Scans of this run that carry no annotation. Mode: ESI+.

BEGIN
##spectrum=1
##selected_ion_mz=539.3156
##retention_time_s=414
537.297, 30 / 502.330, 70 / 484.253, 55 / 483.248, 999 / 473.194, 76
337.273, 165 / 337.206, 107 / 184.072, 82 / 146.981, 163 / 104.107, 396
END

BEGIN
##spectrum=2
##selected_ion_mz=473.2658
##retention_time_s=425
449.197, 285 / 433.233, 999 / 415.217, 145 / 364.972, 144 / 313.275, 713
308.943, 289 / 228.977, 173 / 196.062, 149 / 195.003, 229 / 165.090, 241
END

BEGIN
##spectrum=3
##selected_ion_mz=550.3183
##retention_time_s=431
550.316, 999 / 548.272, 27 / 534.298, 21 / 533.306, 104 / 532.304, 305
504.281, 23 / 398.284, 22 / 184.075, 28 / 163.079, 21 / 147.119, 27
END

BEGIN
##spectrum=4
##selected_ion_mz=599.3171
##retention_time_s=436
596.257, 48 / 531.337, 43 / 340.291, 246 / 339.288, 999 / 265.256, 45
261.036, 54 / 247.243, 48 / 155.010, 157 / 111.118, 45 / 98.985, 47
END

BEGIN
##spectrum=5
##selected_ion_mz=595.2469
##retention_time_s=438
595.246, 999 / 535.226, 139 / 375.020, 127 / 339.288, 145 / 331.211, 245
313.206, 143 / 300.991, 560 / 282.980, 362 / 264.970, 299 / 182.994, 132
END

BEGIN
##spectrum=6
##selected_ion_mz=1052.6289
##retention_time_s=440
498.347, 44 / 497.344, 211 / 496.340, 999 / 478.330, 52 / 184.073, 306
104.107, 117
END

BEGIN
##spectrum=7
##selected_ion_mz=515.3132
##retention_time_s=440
486.406, 40 / 479.333, 37 / 478.327, 113 / 478.269, 35 / 459.249, 999
449.203, 40 / 313.275, 196 / 184.073, 121 / 146.981, 181 / 104.107, 491
END

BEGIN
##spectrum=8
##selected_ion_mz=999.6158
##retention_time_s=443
481.298, 304 / 455.322, 341 / 453.303, 250 / 437.308, 999 / 409.310, 256
391.298, 335 / 235.133, 773 / 203.177, 316 / 201.162, 394 / 187.151, 342
END

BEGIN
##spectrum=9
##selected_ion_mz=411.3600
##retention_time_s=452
307.150, 69 / 287.169, 77 / 219.135, 86 / 190.129, 140 / 189.128, 479
175.112, 340 / 163.117, 64 / 157.099, 75 / 149.095, 999 / 116.984, 83
END

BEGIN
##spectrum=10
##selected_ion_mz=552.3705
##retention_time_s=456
413.348, 320 / 357.282, 145 / 350.342, 136 / 205.119, 94 / 191.106, 421
177.091, 111 / 163.074, 104 / 152.079, 222 / 151.075, 999 / 111.118, 106
END

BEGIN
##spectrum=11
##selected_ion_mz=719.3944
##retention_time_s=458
719.398, 999 / 557.345, 22 / 492.261, 80 / 491.263, 139 / 469.200, 40
339.217, 22 / 307.226, 39 / 251.122, 35 / 184.077, 27 / 123.082, 22
END

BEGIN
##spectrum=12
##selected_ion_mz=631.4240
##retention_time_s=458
354.205, 40 / 353.199, 437 / 337.132, 29 / 336.191, 217 / 335.189, 999
335.110, 22 / 317.179, 220
END

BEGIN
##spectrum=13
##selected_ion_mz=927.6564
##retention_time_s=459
613.419, 115 / 596.410, 148 / 595.406, 389 / 371.209, 190 / 354.194, 204
353.201, 884 / 336.194, 383 / 335.190, 999 / 317.177, 324 / 184.079, 102
END

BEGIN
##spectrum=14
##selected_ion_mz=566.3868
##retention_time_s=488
428.361, 41 / 427.357, 125 / 426.356, 36 / 219.141, 21 / 205.123, 55
191.107, 52 / 179.107, 36 / 177.092, 40 / 166.094, 111 / 165.091, 999
END

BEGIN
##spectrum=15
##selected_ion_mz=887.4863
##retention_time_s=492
595.263, 53 / 594.271, 401 / 593.267, 999 / 455.281, 44 / 308.132, 109
229.048, 82 / 221.225, 49 / 217.106, 47 / 161.132, 36 / 155.072, 69
END

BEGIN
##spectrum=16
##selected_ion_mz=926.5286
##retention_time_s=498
668.347, 255 / 598.315, 171 / 597.310, 575 / 484.221, 999 / 456.225, 320
372.143, 210 / 371.139, 814 / 343.145, 217 / 274.087, 208 / 171.113, 203
END

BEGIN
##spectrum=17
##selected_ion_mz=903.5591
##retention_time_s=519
903.564, 999 / 503.326, 46 / 502.374, 44 / 501.344, 60 / 485.260, 43
470.334, 59 / 337.254, 60 / 311.254, 53 / 292.236, 49 / 288.903, 46
END

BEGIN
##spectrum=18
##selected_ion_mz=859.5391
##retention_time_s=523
859.541, 999 / 539.280, 9 / 517.283, 11 / 443.337, 12 / 351.160, 17
337.269, 12 / 335.192, 12 / 313.274, 11 / 311.259, 12 / 237.058, 11
END

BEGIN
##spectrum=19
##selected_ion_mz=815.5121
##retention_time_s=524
815.512, 999 / 553.542, 11 / 517.307, 12 / 517.251, 8 / 481.229, 8
479.329, 7 / 353.209, 7 / 351.174, 7 / 337.274, 11 / 184.070, 24
END

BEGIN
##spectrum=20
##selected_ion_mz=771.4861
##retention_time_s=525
771.487, 999 / 685.365, 9 / 626.434, 10 / 525.368, 10 / 506.366, 9
471.343, 10 / 351.249, 22 / 291.122, 11 / 184.065, 9 / 104.107, 12
END

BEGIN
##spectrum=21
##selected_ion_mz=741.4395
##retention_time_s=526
741.442, 999 / 683.437, 21 / 524.374, 12 / 353.200, 10 / 347.146, 10
319.211, 13 / 306.281, 10 / 247.205, 10 / 184.069, 15 / 104.109, 12
END

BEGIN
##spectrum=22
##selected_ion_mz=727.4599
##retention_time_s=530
727.461, 999 / 545.383, 18 / 392.252, 22 / 391.246, 127 / 361.276, 36
335.260, 45 / 285.172, 40 / 285.145, 14 / 211.134, 78 / 193.122, 38
END

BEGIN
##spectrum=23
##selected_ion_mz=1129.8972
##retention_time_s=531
361.301, 31 / 360.298, 247 / 359.295, 999 / 342.288, 34 / 341.284, 134
323.274, 46 / 263.201, 30 / 249.185, 32 / 209.154, 28 / 195.138, 35
END

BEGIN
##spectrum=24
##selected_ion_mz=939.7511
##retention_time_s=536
641.495, 73 / 640.492, 356 / 639.488, 999 / 376.245, 22 / 375.242, 111
358.235, 77 / 357.231, 463 / 340.224, 30 / 339.221, 163
END

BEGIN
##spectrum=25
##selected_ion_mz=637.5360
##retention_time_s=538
375.241, 101 / 358.235, 67 / 357.233, 383 / 340.223, 41 / 339.221, 303
338.275, 171 / 337.272, 999 / 324.261, 83 / 323.256, 445 / 321.209, 33
END

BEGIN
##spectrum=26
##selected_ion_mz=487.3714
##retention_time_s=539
487.373, 999 / 485.355, 47 / 357.229, 44 / 339.218, 136 / 265.113, 29
250.068, 34 / 173.114, 33 / 173.020, 37 / 127.037, 28 / 114.094, 30
END

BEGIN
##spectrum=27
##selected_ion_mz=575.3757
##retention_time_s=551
575.379, 999 / 518.371, 29 / 517.368, 103 / 449.253, 11 / 415.737, 10
325.192, 10 / 318.206, 10 / 285.116, 12 / 237.109, 10 / 201.994, 11
END

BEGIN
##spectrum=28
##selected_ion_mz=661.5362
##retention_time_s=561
364.293, 45 / 363.288, 130 / 355.216, 26 / 322.243, 206 / 321.240, 999
END

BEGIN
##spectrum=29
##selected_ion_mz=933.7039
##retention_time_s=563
637.464, 74 / 636.461, 365 / 635.458, 999 / 373.227, 89 / 356.219, 51
355.216, 276 / 337.206, 66
END

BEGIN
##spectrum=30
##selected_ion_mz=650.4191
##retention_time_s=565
373.189, 336 / 372.193, 213 / 371.189, 999 / 370.190, 220 / 353.178, 202
352.172, 107 / 350.155, 290 / 334.159, 139 / 271.085, 120 / 215.059, 143
END

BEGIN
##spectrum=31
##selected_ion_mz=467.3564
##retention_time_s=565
378.228, 32 / 374.230, 75 / 373.228, 275 / 356.219, 174 / 355.216, 999
338.208, 65 / 337.205, 273 / 253.250, 34 / 166.093, 67 / 165.092, 193
END

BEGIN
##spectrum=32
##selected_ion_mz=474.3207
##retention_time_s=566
355.209, 23 / 197.064, 118 / 196.060, 999 / 179.052, 63 / 178.050, 575
160.040, 153 / 153.040, 48 / 135.032, 28 / 134.060, 63 / 132.045, 51
END

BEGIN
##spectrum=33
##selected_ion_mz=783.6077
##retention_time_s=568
487.371, 55 / 486.364, 359 / 485.360, 999 / 485.276, 33 / 484.353, 681
483.354, 45 / 483.252, 51 / 455.140, 36 / 321.277, 79 / 184.073, 223
END

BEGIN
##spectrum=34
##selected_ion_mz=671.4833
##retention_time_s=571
374.240, 170 / 373.235, 999 / 322.244, 35 / 321.240, 133 / 125.021, 29
END

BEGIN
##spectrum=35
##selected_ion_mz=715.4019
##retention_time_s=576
715.406, 999 / 581.391, 73 / 492.267, 103 / 491.265, 278 / 466.214, 59
465.218, 136 / 377.269, 50 / 364.258, 50 / 307.222, 46 / 171.115, 51
END

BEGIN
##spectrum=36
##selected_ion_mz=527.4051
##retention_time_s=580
377.236, 471 / 358.765, 155 / 358.262, 507 / 335.230, 139 / 321.281, 121
198.129, 699 / 189.123, 999 / 177.123, 92 / 116.986, 155 / 98.976, 422
END

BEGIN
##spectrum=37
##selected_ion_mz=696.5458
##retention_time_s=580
377.236, 86 / 362.275, 87 / 361.272, 999 / 359.267, 69 / 358.766, 235
358.264, 500 / 198.128, 129 / 189.122, 148
END

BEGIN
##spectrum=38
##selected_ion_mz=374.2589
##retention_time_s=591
355.214, 52 / 338.208, 179 / 337.205, 999 / 320.201, 70 / 319.195, 318
167.023, 62 / 149.012, 167 / 147.115, 50 / 131.001, 161 / 109.102, 53
END

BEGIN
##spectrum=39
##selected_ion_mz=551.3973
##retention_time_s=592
374.261, 137 / 338.211, 216 / 337.272, 91 / 337.203, 999 / 319.194, 403
263.239, 172 / 197.118, 130 / 167.021, 253 / 149.011, 293 / 131.002, 238
END

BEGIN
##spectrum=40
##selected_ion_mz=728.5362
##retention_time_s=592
378.271, 113 / 377.266, 999 / 375.256, 70 / 374.761, 95 / 374.257, 344
338.210, 66 / 337.206, 244 / 319.195, 77 / 197.117, 74 / 149.013, 77
END

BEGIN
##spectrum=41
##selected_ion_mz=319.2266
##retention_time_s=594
166.092, 122 / 165.092, 999 / 137.095, 152 / 123.118, 61 / 119.087, 54
110.105, 48 / 109.102, 254 / 107.086, 45 / 96.092, 81 / 95.087, 286
END

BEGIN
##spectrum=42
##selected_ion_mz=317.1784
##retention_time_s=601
317.180, 999 / 297.132, 99 / 261.115, 64 / 259.089, 69 / 187.106, 75
133.020, 72 / 123.045, 67 / 110.977, 152 / 105.000, 81 / 95.089, 99
END

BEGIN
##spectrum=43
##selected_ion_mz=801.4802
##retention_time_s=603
801.477, 999 / 552.290, 56 / 551.293, 52 / 492.272, 53 / 491.265, 237
472.358, 44 / 461.252, 65 / 333.200, 47 / 317.171, 40 / 184.073, 67
END

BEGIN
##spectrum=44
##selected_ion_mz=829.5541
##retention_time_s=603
829.556, 325 / 827.522, 72 / 476.227, 67 / 472.354, 78 / 471.346, 159
428.287, 192 / 427.277, 900 / 426.275, 999 / 277.211, 120 / 184.074, 58
END

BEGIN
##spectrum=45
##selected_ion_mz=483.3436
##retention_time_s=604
483.343, 999 / 481.325, 95 / 449.258, 67 / 329.198, 101 / 321.277, 161
320.269, 150 / 319.260, 440 / 293.177, 64 / 189.162, 62 / 151.072, 60
END

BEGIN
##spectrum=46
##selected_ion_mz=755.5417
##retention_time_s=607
593.450, 48 / 592.438, 84 / 405.286, 46 / 404.284, 82 / 403.280, 414
377.257, 58 / 376.252, 226 / 375.250, 999 / 184.073, 320 / 125.018, 45
END

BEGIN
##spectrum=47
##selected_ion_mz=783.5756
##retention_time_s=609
405.282, 54 / 404.284, 339 / 403.281, 999 / 399.256, 20 / 343.261, 24
184.074, 215
END

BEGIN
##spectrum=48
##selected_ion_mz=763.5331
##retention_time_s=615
419.240, 21 / 395.263, 31 / 394.259, 165 / 394.204, 24 / 393.259, 999
392.312, 32 / 333.239, 55 / 185.077, 122 / 184.072, 782 / 125.000, 30
END

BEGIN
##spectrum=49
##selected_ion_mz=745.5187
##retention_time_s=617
403.283, 58 / 394.268, 25 / 393.261, 238 / 391.241, 29 / 377.269, 22
376.252, 255 / 375.251, 999 / 233.191, 25 / 184.071, 48 / 125.021, 34
END

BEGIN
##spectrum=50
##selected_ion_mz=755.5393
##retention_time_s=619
405.292, 31 / 404.282, 206 / 403.282, 575 / 402.272, 35 / 401.264, 112
377.257, 45 / 376.252, 274 / 375.249, 999 / 184.074, 70 / 125.020, 39
END

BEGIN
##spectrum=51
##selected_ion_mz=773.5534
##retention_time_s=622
405.296, 53 / 404.284, 61 / 403.281, 178 / 402.269, 63 / 401.266, 232
395.270, 25 / 394.262, 205 / 393.259, 999 / 389.264, 20
END

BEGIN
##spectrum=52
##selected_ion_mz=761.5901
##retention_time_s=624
406.300, 130 / 405.295, 475 / 403.282, 110 / 401.271, 41 / 381.289, 45
380.284, 180 / 379.280, 829 / 376.252, 37 / 185.078, 71 / 184.072, 999
END

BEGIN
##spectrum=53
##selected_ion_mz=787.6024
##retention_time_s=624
433.292, 67 / 407.299, 53 / 406.300, 147 / 405.296, 835 / 403.278, 81
402.270, 46 / 401.269, 74 / 311.188, 41 / 185.080, 71 / 184.072, 999
END

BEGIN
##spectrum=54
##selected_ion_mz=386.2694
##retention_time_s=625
386.266, 68 / 313.175, 110 / 264.234, 74 / 252.264, 55 / 228.893, 55
181.049, 52 / 162.062, 73 / 161.061, 154 / 135.044, 999 / 81.071, 69
END

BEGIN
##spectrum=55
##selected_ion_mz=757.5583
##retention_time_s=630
403.273, 27 / 402.269, 262 / 401.265, 999 / 380.284, 52 / 379.281, 205
184.072, 61
END

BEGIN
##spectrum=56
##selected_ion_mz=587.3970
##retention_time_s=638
417.232, 258 / 399.221, 228 / 398.258, 205 / 375.219, 753 / 357.210, 360
333.212, 176 / 219.017, 227 / 218.125, 772 / 209.120, 999 / 113.059, 271
END

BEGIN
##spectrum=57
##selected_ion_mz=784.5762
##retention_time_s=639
406.300, 45 / 405.297, 220 / 404.275, 39 / 403.272, 247 / 402.268, 548
401.266, 999 / 184.073, 42 / 125.021, 27
END

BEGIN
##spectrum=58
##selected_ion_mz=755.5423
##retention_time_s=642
403.273, 25 / 402.268, 227 / 401.266, 999 / 379.283, 32 / 378.272, 36
377.265, 235 / 375.254, 20 / 374.300, 24 / 184.072, 86
END

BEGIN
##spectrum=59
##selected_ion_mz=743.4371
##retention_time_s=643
743.434, 999 / 520.294, 38 / 519.294, 159 / 466.215, 55 / 465.207, 136
405.300, 42 / 402.267, 67 / 401.266, 169 / 335.253, 22 / 184.075, 21
END

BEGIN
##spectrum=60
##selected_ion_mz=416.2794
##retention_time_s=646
205.122, 120 / 191.107, 46 / 177.090, 55 / 166.096, 64 / 165.091, 999
164.083, 211 / 152.034, 65 / 137.094, 63 / 136.038, 89 / 95.086, 45
END

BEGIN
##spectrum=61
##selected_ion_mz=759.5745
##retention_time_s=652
406.300, 179 / 405.297, 999 / 401.266, 37 / 379.281, 117 / 378.269, 84
377.266, 363 / 184.074, 121
END

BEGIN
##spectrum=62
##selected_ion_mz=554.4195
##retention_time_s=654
376.271, 124 / 357.230, 175 / 340.221, 139 / 339.289, 146 / 339.220, 999
321.209, 226 / 265.254, 134 / 244.153, 121 / 223.048, 229 / 149.009, 142
END

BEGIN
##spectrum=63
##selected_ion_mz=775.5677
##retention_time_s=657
421.282, 53 / 420.282, 265 / 419.277, 999 / 416.306, 36 / 401.257, 43
380.278, 79 / 379.281, 261 / 377.266, 85 / 359.262, 37 / 319.195, 45
END

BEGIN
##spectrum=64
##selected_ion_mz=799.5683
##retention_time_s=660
421.285, 35 / 420.280, 208 / 419.277, 999 / 404.284, 105 / 403.281, 373
359.257, 27
END

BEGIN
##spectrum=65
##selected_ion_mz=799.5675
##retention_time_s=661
421.287, 38 / 420.281, 248 / 419.277, 999 / 404.286, 84 / 403.281, 358
359.255, 33
END

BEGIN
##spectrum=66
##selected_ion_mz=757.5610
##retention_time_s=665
405.291, 32 / 404.285, 268 / 403.281, 999 / 379.272, 20 / 378.269, 103
377.265, 470 / 357.278, 30 / 184.073, 190
END

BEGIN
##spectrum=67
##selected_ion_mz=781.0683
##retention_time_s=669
404.284, 150 / 403.281, 999 / 401.276, 30 / 400.775, 98 / 400.274, 196
219.133, 33 / 210.127, 63
END

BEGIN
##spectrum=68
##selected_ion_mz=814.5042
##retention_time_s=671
435.222, 395 / 417.208, 431 / 376.198, 236 / 375.197, 999 / 374.190, 524
364.170, 150 / 351.199, 107 / 333.184, 105 / 332.180, 490 / 184.072, 207
END

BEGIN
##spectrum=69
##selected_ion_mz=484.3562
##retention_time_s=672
484.359, 883 / 481.363, 200 / 454.366, 124 / 453.364, 209 / 377.236, 126
331.179, 150 / 322.287, 197 / 321.276, 999 / 211.043, 168 / 186.066, 219
END

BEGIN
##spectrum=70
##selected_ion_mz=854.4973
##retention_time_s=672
475.276, 105 / 439.214, 328 / 438.221, 232 / 437.218, 999 / 403.283, 160
377.196, 128 / 374.202, 104 / 349.204, 184 / 339.110, 184 / 297.062, 155
END

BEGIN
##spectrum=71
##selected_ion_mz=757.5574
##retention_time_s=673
405.288, 36 / 404.285, 253 / 403.282, 999 / 378.269, 181 / 377.265, 786
184.073, 70 / 125.021, 28
END

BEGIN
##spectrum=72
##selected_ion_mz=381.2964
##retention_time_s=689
381.294, 999 / 331.216, 219 / 313.206, 130 / 295.199, 51 / 197.132, 65
181.035, 56 / 159.107, 49 / 149.093, 60 / 147.121, 54 / 136.991, 58
END

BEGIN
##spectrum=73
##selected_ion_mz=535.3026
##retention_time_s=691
535.304, 999 / 533.380, 58 / 331.209, 106 / 313.208, 112 / 283.186, 140
282.278, 66 / 272.938, 81 / 197.074, 58 / 135.116, 63 / 109.102, 58
END

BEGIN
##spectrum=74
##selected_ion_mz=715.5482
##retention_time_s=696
404.286, 200 / 403.282, 808 / 337.261, 30 / 336.261, 206 / 335.256, 999
125.020, 20
END

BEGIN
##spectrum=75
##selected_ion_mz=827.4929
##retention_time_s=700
827.491, 999 / 549.264, 50 / 520.299, 64 / 519.293, 199 / 519.215, 42
433.325, 61 / 418.291, 44 / 357.269, 58 / 331.184, 65 / 184.075, 43
END

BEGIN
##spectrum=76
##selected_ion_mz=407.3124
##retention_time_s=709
407.310, 999 / 357.225, 141 / 340.220, 117 / 339.221, 589 / 322.216, 91
321.210, 137 / 177.162, 86 / 149.095, 71 / 136.040, 122 / 96.097, 72
END

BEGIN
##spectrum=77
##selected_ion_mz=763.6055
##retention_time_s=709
408.317, 122 / 407.312, 471 / 381.287, 27 / 380.285, 226 / 379.281, 999
184.073, 182
END

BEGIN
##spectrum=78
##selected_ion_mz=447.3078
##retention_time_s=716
447.308, 396 / 428.328, 87 / 195.066, 97 / 191.106, 373 / 189.090, 98
165.091, 220 / 152.080, 161 / 151.075, 999 / 150.069, 100 / 149.097, 187
END

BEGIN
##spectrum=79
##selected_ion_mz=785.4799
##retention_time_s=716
785.479, 780 / 783.466, 30 / 535.284, 70 / 492.266, 42 / 491.263, 227
365.301, 24 / 317.211, 24 / 295.153, 21 / 185.079, 65 / 184.073, 999
END

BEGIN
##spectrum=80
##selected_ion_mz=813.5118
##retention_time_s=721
813.511, 999 / 536.286, 43 / 535.285, 112 / 520.294, 45 / 519.294, 143
497.308, 14 / 485.357, 21 / 447.304, 31 / 185.077, 25 / 184.074, 205
END

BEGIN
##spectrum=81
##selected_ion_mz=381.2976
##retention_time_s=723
203.021, 501 / 199.026, 422 / 191.001, 354 / 189.006, 999 / 185.011, 391
176.989, 233 / 174.989, 444 / 167.034, 297 / 142.999, 266 / 131.000, 374
END

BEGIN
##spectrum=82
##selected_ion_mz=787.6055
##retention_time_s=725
785.483, 32 / 407.302, 27 / 406.301, 281 / 405.297, 999 / 184.073, 163
END

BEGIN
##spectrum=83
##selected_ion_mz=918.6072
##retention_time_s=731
864.563, 57 / 847.561, 54 / 526.314, 104 / 508.313, 103 / 492.299, 73
491.298, 383 / 490.297, 999 / 338.253, 118 / 337.251, 281 / 319.242, 62
END

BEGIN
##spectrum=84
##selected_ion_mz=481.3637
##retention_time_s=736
481.365, 999 / 331.151, 51 / 123.046, 83
END

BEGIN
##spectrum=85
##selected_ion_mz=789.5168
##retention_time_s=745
610.457, 65 / 609.452, 151 / 407.310, 75 / 349.238, 82 / 336.262, 57
335.259, 317 / 313.274, 68 / 275.203, 196 / 219.174, 258 / 184.074, 999
END

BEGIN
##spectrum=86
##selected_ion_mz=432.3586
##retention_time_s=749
415.354, 180 / 414.350, 320 / 205.120, 80 / 203.104, 41 / 192.107, 54
191.106, 439 / 175.076, 64 / 152.081, 114 / 151.074, 999 / 150.067, 269
END

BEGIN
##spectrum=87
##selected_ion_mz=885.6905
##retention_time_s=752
885.694, 129 / 456.351, 21 / 455.344, 284 / 454.341, 999 / 305.280, 31
END

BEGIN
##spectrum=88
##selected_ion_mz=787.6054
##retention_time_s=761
785.574, 38 / 525.505, 23 / 524.504, 69 / 424.325, 26 / 423.308, 43
406.300, 151 / 405.295, 583 / 335.248, 21 / 185.079, 118 / 184.073, 999
END

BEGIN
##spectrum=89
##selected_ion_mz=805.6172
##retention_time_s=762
803.486, 47 / 546.476, 49 / 424.309, 292 / 423.308, 804 / 423.219, 45
406.305, 268 / 405.296, 999 / 197.081, 51 / 185.077, 55 / 184.074, 274
END

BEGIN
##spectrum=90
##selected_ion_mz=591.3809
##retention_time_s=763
573.366, 111 / 472.348, 108 / 471.352, 219 / 470.348, 999 / 308.080, 109
307.075, 390 / 207.065, 116 / 206.064, 646 / 204.046, 242 / 184.076, 133
END

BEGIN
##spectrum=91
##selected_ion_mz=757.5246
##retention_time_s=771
757.526, 58 / 369.246, 58 / 344.284, 48 / 335.259, 130 / 261.221, 108
187.150, 44 / 185.081, 43 / 184.072, 999 / 135.118, 76 / 131.081, 63
END

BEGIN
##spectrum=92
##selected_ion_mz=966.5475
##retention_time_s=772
962.583, 231 / 833.453, 275 / 831.457, 326 / 659.362, 218 / 497.307, 451
336.262, 359 / 335.257, 999 / 335.150, 393 / 333.149, 200 / 261.221, 243
END

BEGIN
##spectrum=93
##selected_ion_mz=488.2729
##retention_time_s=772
358.202, 113 / 336.192, 171 / 335.189, 410 / 318.178, 101 / 317.179, 999
188.999, 103 / 171.001, 60 / 161.132, 64 / 152.985, 69 / 133.098, 72
END

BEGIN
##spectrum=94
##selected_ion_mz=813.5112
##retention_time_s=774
813.515, 976 / 622.034, 43 / 536.302, 62 / 535.281, 123 / 520.299, 86
519.293, 189 / 185.074, 92 / 184.072, 999 / 184.045, 60 / 123.042, 54
END

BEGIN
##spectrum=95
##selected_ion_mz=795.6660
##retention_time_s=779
793.562, 43 / 792.572, 75 / 779.433, 112 / 778.421, 135 / 539.536, 57
538.522, 148 / 422.148, 49 / 410.331, 243 / 409.330, 999 / 184.070, 143
END

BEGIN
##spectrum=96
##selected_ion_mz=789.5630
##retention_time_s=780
789.564, 999 / 787.571, 38 / 786.566, 26 / 771.553, 36 / 415.284, 83
397.272, 87 / 335.257, 87 / 295.145, 28 / 185.078, 61 / 184.073, 784
END

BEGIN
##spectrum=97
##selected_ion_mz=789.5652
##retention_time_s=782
789.562, 487 / 787.543, 72 / 786.602, 31 / 771.551, 41 / 415.290, 36
362.301, 22 / 277.214, 22 / 185.076, 81 / 184.073, 999 / 125.002, 34
END

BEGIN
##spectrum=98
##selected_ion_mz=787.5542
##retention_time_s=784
787.548, 322 / 186.077, 31 / 185.076, 63 / 184.073, 999
END

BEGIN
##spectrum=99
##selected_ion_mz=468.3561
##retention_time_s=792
468.356, 999 / 305.280, 153 / 235.092, 26 / 227.043, 28 / 187.064, 54
186.062, 191 / 181.076, 31 / 176.104, 26 / 167.106, 27 / 166.096, 64
END

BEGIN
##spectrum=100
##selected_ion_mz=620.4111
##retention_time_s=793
558.016, 348 / 541.010, 95 / 540.006, 999 / 477.990, 407 / 475.992, 179
455.988, 210 / 415.972, 133 / 413.977, 114 / 393.969, 185 / 331.954, 116
END

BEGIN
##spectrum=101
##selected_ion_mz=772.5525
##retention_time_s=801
770.478, 93 / 769.484, 155 / 363.309, 250 / 362.306, 999 / 358.277, 71
342.280, 87 / 314.280, 88 / 313.273, 333 / 184.068, 268 / 142.084, 104
END

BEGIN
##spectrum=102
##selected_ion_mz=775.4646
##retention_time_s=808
773.489, 416 / 772.491, 964 / 771.492, 436 / 470.282, 353 / 469.279, 819
336.155, 263 / 335.254, 618 / 307.225, 999 / 215.178, 335 / 121.103, 361
END

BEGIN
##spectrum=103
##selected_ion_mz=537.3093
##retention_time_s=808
537.310, 999 / 312.296, 61 / 311.294, 551 / 302.303, 47 / 284.294, 483
284.260, 44 / 283.263, 476 / 282.277, 40 / 262.255, 58 / 256.263, 837
END

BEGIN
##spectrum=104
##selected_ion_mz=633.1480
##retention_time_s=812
633.149, 999 / 358.071, 51 / 357.069, 86 / 356.067, 73 / 300.061, 50
299.063, 72 / 287.008, 53 / 225.062, 65 / 225.044, 65 / 223.063, 82
END

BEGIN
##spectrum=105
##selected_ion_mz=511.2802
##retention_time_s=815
370.344, 44 / 283.265, 164 / 274.273, 56 / 257.267, 59 / 256.261, 186
187.035, 43 / 176.103, 45 / 143.932, 58 / 142.939, 999
END

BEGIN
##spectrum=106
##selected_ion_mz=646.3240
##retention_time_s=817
254.955, 271 / 236.947, 405 / 233.938, 437 / 231.941, 999 / 213.931, 866
195.921, 325 / 156.986, 192 / 133.977, 300 / 117.959, 197 / 115.965, 480
END

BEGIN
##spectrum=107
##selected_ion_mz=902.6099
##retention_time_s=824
902.610, 35 / 866.593, 44 / 848.579, 49 / 494.320, 42 / 493.315, 311
492.310, 999 / 358.283, 36 / 357.277, 111 / 339.270, 135 / 321.258, 66
END

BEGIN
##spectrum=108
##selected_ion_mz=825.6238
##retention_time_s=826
477.229, 64 / 398.315, 284 / 397.307, 999 / 357.279, 163 / 289.214, 84
287.195, 82 / 215.178, 80 / 213.160, 75 / 184.074, 77 / 134.099, 66
END

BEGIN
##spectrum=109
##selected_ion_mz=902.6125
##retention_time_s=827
848.579, 26 / 510.319, 45 / 494.312, 48 / 493.314, 351 / 492.311, 999
357.278, 106 / 340.272, 28 / 339.268, 175 / 321.257, 43 / 236.090, 27
END

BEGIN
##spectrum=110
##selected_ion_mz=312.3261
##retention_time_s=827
312.324, 999 / 236.877, 63 / 218.866, 43 / 200.204, 50 / 156.135, 33
102.090, 109
END

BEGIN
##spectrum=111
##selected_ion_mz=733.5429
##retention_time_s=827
733.547, 999 / 731.569, 89 / 731.471, 103 / 731.421, 67 / 610.465, 57
356.252, 62 / 321.269, 56 / 184.069, 245 / 151.152, 67 / 94.067, 57
END

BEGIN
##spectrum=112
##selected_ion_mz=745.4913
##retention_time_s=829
745.488, 999 / 711.479, 76 / 495.284, 160 / 492.270, 174 / 491.258, 486
369.204, 82 / 357.278, 74 / 204.081, 66 / 201.074, 66 / 184.071, 270
END

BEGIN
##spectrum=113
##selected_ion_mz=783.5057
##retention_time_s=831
783.496, 164 / 505.266, 23 / 357.278, 21 / 186.075, 27 / 185.070, 31
184.073, 999 / 124.999, 36
END

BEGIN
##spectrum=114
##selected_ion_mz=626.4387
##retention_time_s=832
624.032, 306 / 623.032, 999 / 622.027, 47 / 608.429, 59 / 560.008, 35
559.015, 45 / 542.011, 53 / 541.012, 126 / 478.990, 64 / 477.991, 35
END

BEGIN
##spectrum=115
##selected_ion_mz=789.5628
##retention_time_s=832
789.563, 999 / 787.575, 36 / 786.591, 29 / 415.282, 52 / 397.270, 38
185.079, 53 / 184.073, 992
END

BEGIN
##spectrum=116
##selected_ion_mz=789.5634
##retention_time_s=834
789.564, 999 / 786.589, 7 / 416.291, 17 / 415.281, 43 / 398.276, 14
397.269, 46 / 358.279, 17 / 357.282, 21 / 185.074, 18 / 184.072, 290
END

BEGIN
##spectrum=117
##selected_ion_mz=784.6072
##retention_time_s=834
375.287, 24 / 359.282, 22 / 358.282, 141 / 357.278, 516 / 339.269, 26
235.171, 20 / 185.078, 62 / 184.073, 999
END

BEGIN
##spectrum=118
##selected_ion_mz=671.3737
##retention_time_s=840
669.503, 68 / 669.451, 75 / 364.090, 62 / 346.082, 63 / 323.270, 57
318.054, 194 / 309.296, 204 / 308.293, 999 / 288.019, 74 / 286.024, 155
END

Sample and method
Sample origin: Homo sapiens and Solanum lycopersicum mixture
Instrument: maXis
Study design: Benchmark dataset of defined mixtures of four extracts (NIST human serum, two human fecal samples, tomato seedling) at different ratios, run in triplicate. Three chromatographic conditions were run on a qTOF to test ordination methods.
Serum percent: 20
Extract: 70/30 methanol/water, SPE Oasis HLB
Material: mixture of human serum (NIST SRM 1950), human fecal extracts and tomato seedling extract
Study: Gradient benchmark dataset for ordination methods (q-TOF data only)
